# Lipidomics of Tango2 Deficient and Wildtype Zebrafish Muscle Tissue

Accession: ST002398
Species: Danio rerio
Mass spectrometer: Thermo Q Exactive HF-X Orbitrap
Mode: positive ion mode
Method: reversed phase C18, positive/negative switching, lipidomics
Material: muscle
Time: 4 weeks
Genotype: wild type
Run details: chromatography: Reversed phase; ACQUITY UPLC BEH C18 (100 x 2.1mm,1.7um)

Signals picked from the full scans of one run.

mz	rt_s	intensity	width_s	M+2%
894.5629	527	4.3e6	5	-
884.5825	527	4.2e6	8	-
279.0933	527	3.3e6	17	-
776.5587	528	3.2e7	8	-
858.5936	528	3.1e7	8	-
429.3726	528	2.6e7	22	-
1596.1052	528	1.6e7	18	-
908.5434	528	6.3e6	16	-
1796.6957	528	5.6e6	12	82
1205.3350	528	4.5e6	346	-
723.5345	528	3.6e6	13	-
846.6018	530	2.0e7	8	-
531.4081	530	1.5e7	8	-
690.5070	530	1.1e7	8	-
242.2842	530	1.0e7	340	-
727.5460	530	3.3e6	7	-
868.5266	531	2.7e7	9	23
1521.0799	531	5.5e6	14	-
1647.1269	531	5.1e6	37	-
724.5363	531	2.8e6	12	-
1487.6432	531	2.8e6	7	-
1485.6347	532	1.0e7	22	-
1682.1163	532	7.8e6	7	-
662.5126	532	6.5e6	8	-
573.4875	532	4.3e6	12	-
740.5212	534	2.6e7	12	-
1642.0865	534	1.5e7	7	-
1595.1212	534	1.2e7	8	-
770.5152	534	1.1e7	8	-
1678.1456	534	7.9e6	9	-
736.4922	534	7.4e6	9	-
879.7435	534	7.0e6	9	-
1493.0721	534	4.9e6	10	70
1708.1328	534	4.1e6	13	-
1433.0449	534	3.3e6	7	-
1480.0900	534	3.2e6	8	-
1572.1026	535	5.6e7	12	56
671.5035	535	5.1e7	9	-
1505.1074	535	4.5e7	7	47
1429.0763	535	1.9e7	7	36
